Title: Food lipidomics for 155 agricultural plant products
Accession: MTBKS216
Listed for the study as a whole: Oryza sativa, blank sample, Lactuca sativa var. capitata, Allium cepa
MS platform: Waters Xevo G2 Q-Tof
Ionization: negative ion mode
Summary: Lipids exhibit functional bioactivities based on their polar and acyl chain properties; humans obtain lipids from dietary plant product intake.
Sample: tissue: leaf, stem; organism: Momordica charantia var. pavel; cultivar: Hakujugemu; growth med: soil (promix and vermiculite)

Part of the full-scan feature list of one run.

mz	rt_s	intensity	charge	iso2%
670.4524	769	7.5e2	-	-
136.0523	769	3.5e2	-	-
191.8586	769	3.0e2	-	-
124.0531	769	2.4e2	-	-
219.8442	770	4.5e2	-	-
226.8955	770	2.5e2	-	-
158.9759	770	3.9e2	-	-
124.0462	770	3.0e2	-	-
695.4569	770	6.2e2	-	-
243.8983	770	5.6e2	-	-
732.4415	770	4.6e2	-	-
148.0494	770	3.2e2	-	-
692.4513	770	2.8e2	-	-
137.0124	771	4.2e2	-	-
174.9572	771	2.3e2	-	-
100.9335	771	5.6e2	-	-
320.7193	771	3.8e2	-	-
144.8816	771	2.5e2	-	-
670.4568	771	7.0e2	-	-
142.8830	771	2.7e2	-	-
697.4733	772	4.5e2	-	-
189.8590	772	3.4e2	-	-
692.4361	772	2.7e2	-	-
158.9769	772	2.9e2	-	-
164.8376	772	2.7e2	-	-
174.9526	772	4.0e2	-	-
221.8425	773	4.2e2	-	-
697.4857	773	3.4e2	-	-
672.4699	773	3.0e2	-	-
257.8172	773	2.4e2	-	-
137.0120	773	2.3e2	-	-
320.7140	774	3.6e2	-	-
324.7133	774	2.0e2	-	-
219.8475	774	4.7e2	-	-
694.4638	774	3.0e2	-	-
691.4400	775	6.6e2	-	-
136.0485	775	2.6e2	-	-
257.8194	775	2.2e2	-	-
134.0391	776	2.2e2	-	-
162.8379	776	4.1e2	-	-
243.9082	776	2.2e2	-	-
691.4314	776	4.6e2	-	-
322.7170	777	4.0e2	-	-
120.0576	777	3.2e2	-	-
130.9662	777	2.9e2	-	-
692.4306	777	2.3e2	-	-
100.9340	777	3.8e2	-	-
162.8436	777	2.7e2	-	-
243.9025	777	2.2e2	-	-
697.4800	778	5.0e2	-	-
148.0521	778	2.6e2	-	-
324.7127	778	2.1e2	-	-
174.9561	778	7.2e2	-	-
189.8549	778	3.8e2	-	-
691.4492	779	4.2e2	-	-
672.4743	779	2.5e2	-	-
221.8424	780	5.7e2	-	-
219.8472	780	5.6e2	-	-
210.9491	780	2.1e2	-	-
219.8429	780	4.2e2	-	-
136.0527	780	2.6e2	-	-
182.8376	780	4.1e2	-	-
141.8661	781	3.6e2	-	-
819.5231	781	2.4e2	-	-
144.8799	781	2.2e2	-	-
162.8422	782	3.4e2	-	-
144.8804	783	2.2e2	-	-
182.8381	783	4.4e2	-	-
303.9378	783	2.0e2	-	-
142.8813	783	2.0e2	-	-
320.7150	783	3.7e2	-	-
221.8383	783	2.3e2	-	-
107.0243	784	2.1e2	-	-
304.9177	784	2.6e2	-	-
693.4497	784	2.8e2	-	-
670.4589	785	3.8e2	-	-
134.8617	785	3.8e2	-	-
691.4359	785	3.0e2	-	-
174.9573	786	5.3e2	-	-
162.8356	786	4.8e2	-	-
187.8613	786	4.2e2	-	-
189.8572	786	3.1e2	-	-
160.8428	786	4.6e2	-	-
146.9636	786	3.4e2	-	-
320.7174	787	4.3e2	-	-
120.0544	787	2.1e2	-	-
130.9662	787	2.2e2	-	-
123.0554	788	2.4e2	-	-
261.8961	788	3.6e2	-	-
136.8622	789	2.1e2	-	-
322.7152	789	3.9e2	-	-
174.9536	789	4.1e2	-	-
671.4567	789	3.4e2	-	-
197.8043	789	2.1e2	-	-
197.8101	790	7.6e2	-	-
119.0252	790	2.4e2	-	-
121.0394	790	2.2e2	-	-
693.4423	790	2.5e2	-	-
263.8911	791	3.2e2	-	-
182.9233	791	3.1e2	-	-
216.8769	791	2.0e2	-	-
121.0422	791	4.0e2	-	-
322.7088	791	2.0e2	-	-
180.9254	791	2.6e2	-	-
141.8690	791	2.4e2	-	-
278.7296	791	2.2e2	-	-
324.7046	792	2.1e2	-	-
162.8355	792	3.7e2	-	-
671.4717	792	3.0e2	-	-
136.0496	792	2.8e2	-	-
134.8632	792	4.4e2	-	-
189.8569	792	2.6e2	-	-
219.8456	793	6.5e2	-	-
669.4549	793	2.3e2	-	-
160.8410	793	4.3e2	-	-
322.7170	793	3.7e2	-	-
255.8206	793	2.9e2	-	-
255.8227	794	2.9e2	-	-
123.0536	794	2.8e2	-	-
162.8405	795	4.2e2	-	-
671.4504	795	2.2e2	-	-
142.8808	795	3.3e2	-	-
137.0129	795	3.1e2	-	-
278.7423	795	2.2e2	-	-
320.7201	795	3.2e2	-	-
195.8123	795	2.5e2	-	-
257.8178	795	2.4e2	-	-
197.8076	795	7.5e2	-	-
210.8959	795	3.4e2	-	-
199.8040	796	3.0e2	-	-
144.8813	796	2.0e2	-	-
121.0416	796	3.7e2	-	-
146.9678	796	3.4e2	-	-
221.8407	797	5.2e2	-	-
160.8425	797	3.1e2	-	-
261.8923	797	2.5e2	-	-
219.8458	797	6.0e2	-	-
144.8850	797	2.8e2	-	-
276.7405	797	2.8e2	-	-
136.0489	797	2.5e2	-	-
182.9234	797	3.2e2	-	-
168.8883	797	2.3e2	-	-
669.4432	797	2.1e2	-	-
106.0395	797	2.1e2	-	-
162.8392	798	4.8e2	-	-
146.9631	798	3.3e2	-	-
132.8676	798	6.1e2	-	-
160.8448	798	3.6e2	-	-
137.0061	798	3.2e2	-	-
174.9589	798	2.2e2	-	-
148.0523	799	2.4e2	-	-
197.8100	799	4.3e2	-	-
182.9203	799	3.7e2	-	-
136.8637	799	2.2e2	-	-
243.9007	799	2.1e2	-	-
189.8581	799	2.2e2	-	-
210.9504	800	3.8e2	-	-
146.9598	800	2.5e2	-	-
178.9783	800	2.4e2	-	-
195.8102	801	3.6e2	-	-
119.0262	801	2.5e2	-	-
182.9282	801	2.3e2	-	-
182.9152	802	2.9e2	-	-
121.0401	803	2.0e2	-	-
134.0373	803	2.9e2	-	-
232.7607	803	2.2e2	-	-
206.9765	804	3.2e2	-	-
142.0404	804	2.7e2	-	-
174.9589	804	2.1e2	-	-
216.8820	804	2.1e2	-	-
132.8638	804	4.5e2	-	-
243.9034	804	2.7e2	-	-
137.0052	804	2.5e2	-	-
162.8357	805	3.8e2	-	-
210.9434	806	2.6e2	-	-
136.0515	806	2.5e2	-	-
162.8382	806	2.6e2	-	-
109.0401	807	7.5e2	-	-
210.9474	807	3.3e2	-	-
195.8149	808	4.5e2	-	-
178.9752	808	3.5e2	-	-
221.8445	808	2.8e2	-	-
134.0338	808	2.5e2	-	-
199.8048	808	2.8e2	-	-
669.4420	809	3.5e2	-	-
219.8452	809	6.8e2	-	-
206.9750	809	2.8e2	-	-
125.8719	809	2.8e2	-	-
232.7636	809	2.7e2	-	-
162.8428	809	2.7e2	-	-
195.8108	810	4.4e2	-	-
189.8598	810	3.8e2	-	-
136.8656	810	3.6e2	-	-
142.8832	811	2.1e2	-	-
182.9240	811	2.8e2	-	-
143.8647	811	2.1e2	-	-
160.8435	811	3.1e2	-	-
109.0429	812	5.8e2	-	-
110.0361	812	3.6e2	-	-
144.8793	812	2.1e2	-	-
324.7158	812	2.4e2	-	-
137.0070	812	2.9e2	-	-
322.7162	812	2.4e2	-	-
178.9798	812	2.2e2	-	-
134.0368	813	2.3e2	-	-
187.8604	813	4.0e2	-	-
174.9616	813	2.3e2	-	-
162.8379	814	3.3e2	-	-
197.8047	814	3.2e2	-	-
243.9011	814	3.0e2	-	-
180.9235	814	4.5e2	-	-
141.8700	814	3.2e2	-	-
693.4372	814	2.6e2	-	-
255.8217	814	3.2e2	-	-
206.9772	815	3.2e2	-	-
182.9205	815	3.3e2	-	-
197.8075	816	5.6e2	-	-
199.8027	816	3.7e2	-	-
109.0406	816	7.1e2	-	-
160.8416	816	4.5e2	-	-
100.9331	816	2.0e2	-	-
110.0358	816	2.1e2	-	-
221.8405	816	3.9e2	-	-
324.7120	816	2.4e2	-	-
180.8387	817	5.9e2	-	-
195.8110	817	3.4e2	-	-
274.7399	817	2.1e2	-	-
168.8890	817	2.0e2	-	-
210.9512	817	2.9e2	-	-
178.9765	817	2.8e2	-	-
669.4459	817	2.7e2	-	-
132.8677	818	5.8e2	-	-
304.9415	818	3.5e2	-	-
162.8374	818	2.8e2	-	-
148.0515	819	2.0e2	-	-
243.8957	819	2.4e2	-	-
136.0481	819	3.2e2	-	-
197.8092	819	4.2e2	-	-
180.9243	820	4.3e2	-	-
199.8106	820	3.0e2	-	-
144.8809	820	2.5e2	-	-
189.8572	820	4.2e2	-	-
146.9688	820	2.6e2	-	-
320.7176	820	3.8e2	-	-
182.9211	820	3.3e2	-	-
123.0557	821	2.5e2	-	-
106.0415	821	2.4e2	-	-
107.0245	821	2.0e2	-	-
206.9713	821	2.4e2	-	-
124.0496	822	2.9e2	-	-
691.4316	822	2.2e2	-	-
158.9777	822	2.0e2	-	-
144.8834	822	2.5e2	-	-
197.8058	822	4.8e2	-	-
162.8400	823	4.3e2	-	-
141.8657	823	2.3e2	-	-
132.8661	823	4.3e2	-	-
142.8811	823	2.2e2	-	-
178.9846	824	2.2e2	-	-
197.8093	824	6.0e2	-	-
195.8114	824	4.9e2	-	-
180.8367	825	4.7e2	-	-
136.8634	825	3.1e2	-	-
122.0324	825	2.3e2	-	-
221.8429	825	5.2e2	-	-
210.9463	825	4.8e2	-	-
243.8963	826	2.3e2	-	-
199.8058	826	3.2e2	-	-
137.0088	826	2.9e2	-	-
134.8665	827	3.6e2	-	-
322.7091	827	3.0e2	-	-
187.8633	827	2.8e2	-	-
106.0401	827	2.4e2	-	-
206.9735	827	3.5e2	-	-
261.8944	828	3.8e2	-	-
195.8114	828	4.6e2	-	-
162.8400	828	3.1e2	-	-
160.8439	829	3.5e2	-	-
189.8604	829	2.7e2	-	-
123.0546	830	2.0e2	-	-
221.8408	830	5.5e2	-	-
132.8689	830	4.2e2	-	-
148.0522	830	2.2e2	-	-
256.9545	831	2.7e2	-	-
136.0520	831	2.6e2	-	-
669.4490	831	2.3e2	-	-
178.9814	831	2.3e2	-	-
109.0462	832	2.6e2	-	-
136.8632	832	2.6e2	-	-
261.8933	832	2.0e2	-	-
134.0343	832	2.3e2	-	-
243.9029	833	2.6e2	-	-
178.9759	833	2.3e2	-	-
144.8806	833	4.2e2	-	-
100.9335	833	2.6e2	-	-
210.9496	834	5.1e2	-	-
187.8633	834	4.1e2	-	-
160.8417	834	3.1e2	-	-
134.0377	834	3.0e2	-	-
669.4576	834	2.8e2	-	-
222.8310	834	3.5e2	-	-
168.8900	834	3.2e2	-	-
142.8817	834	2.9e2	-	-
341.0429	834	2.4e2	-	-
189.8587	835	2.3e2	-	-
125.8757	835	2.3e2	-	-
178.9796	835	2.4e2	-	-
132.8639	835	3.2e2	-	-
341.0501	835	2.3e2	-	-
322.7157	836	2.8e2	-	-
255.8233	836	4.2e2	-	-
671.4663	836	2.1e2	-	-
182.9233	837	3.1e2	-	-
206.9726	837	3.1e2	-	-
168.8871	837	3.9e2	-	-
189.8619	837	2.8e2	-	-
144.8808	837	2.6e2	-	-
221.8419	837	6.4e2	-	-
136.8615	837	3.7e2	-	-
137.0089	837	2.8e2	-	-
261.8894	837	2.7e2	-	-
206.9691	837	2.4e2	-	-
107.0242	838	3.4e2	-	-
197.8073	838	7.1e2	-	-
144.8843	838	2.3e2	-	-
255.8172	838	3.1e2	-	-
669.4479	838	2.0e2	-	-
180.8393	838	7.6e2	-	-
187.8618	839	5.4e2	-	-
123.0536	839	2.2e2	-	-
160.8450	840	3.3e2	-	-
322.7168	840	2.8e2	-	-
187.8577	841	3.1e2	-	-
136.0516	841	3.5e2	-	-
263.8860	841	2.2e2	-	-
180.9242	842	3.0e2	-	-
168.8896	842	2.6e2	-	-
107.0269	842	2.6e2	-	-
257.8168	842	3.6e2	-	-
148.0489	842	2.3e2	-	-
221.8446	842	5.3e2	-	-
214.8783	842	2.4e2	-	-
146.9646	842	2.2e2	-	-
199.8061	842	4.8e2	-	-
141.8670	842	2.1e2	-	-
160.8451	843	2.8e2	-	-
136.0513	843	2.8e2	-	-
130.0352	843	2.7e2	-	-
219.8475	843	6.7e2	-	-
195.8130	843	5.7e2	-	-
132.8672	843	3.0e2	-	-
178.9764	843	2.9e2	-	-
189.8586	843	2.2e2	-	-
180.8390	844	6.3e2	-	-
100.9348	844	2.8e2	-	-
221.8427	844	6.4e2	-	-
125.8752	844	2.6e2	-	-
134.8648	844	4.8e2	-	-
178.9812	845	3.0e2	-	-
168.8857	845	2.8e2	-	-
162.8392	845	3.0e2	-	-
132.8696	845	5.7e2	-	-
243.8966	845	4.0e2	-	-
669.4498	845	2.3e2	-	-
210.9484	846	3.5e2	-	-
206.9721	846	2.2e2	-	-
257.8187	846	3.8e2	-	-
261.8871	846	2.8e2	-	-
107.0234	847	2.7e2	-	-
142.8815	847	3.3e2	-	-
123.0585	847	3.3e2	-	-
341.0430	848	2.8e2	-	-
100.9308	848	2.8e2	-	-
210.9511	848	6.6e2	-	-
137.0105	848	2.5e2	-	-
141.8689	848	2.2e2	-	-
134.0341	850	5.1e2	-	-
137.0083	850	3.3e2	-	-
189.8552	850	2.0e2	-	-
160.8422	850	2.4e2	-	-
180.9229	850	3.0e2	-	-
162.8404	851	4.1e2	-	-
256.9570	851	2.2e2	-	-
221.8447	851	4.5e2	-	-
187.8639	851	3.3e2	-	-
132.8679	851	6.0e2	-	-
106.0407	851	2.0e2	-	-
180.8402	851	4.8e2	-	-
303.9393	851	2.2e2	-	-
182.9215	852	2.4e2	-	-
210.9525	852	4.5e2	-	-
134.8683	852	2.9e2	-	-
245.8869	852	2.0e2	-	-
144.8822	852	2.8e2	-	-
199.8065	852	4.2e2	-	-
187.8591	852	4.1e2	-	-
341.0513	852	2.8e2	-	-
206.9722	852	2.4e2	-	-
178.9801	853	4.2e2	-	-
134.0395	853	2.6e2	-	-
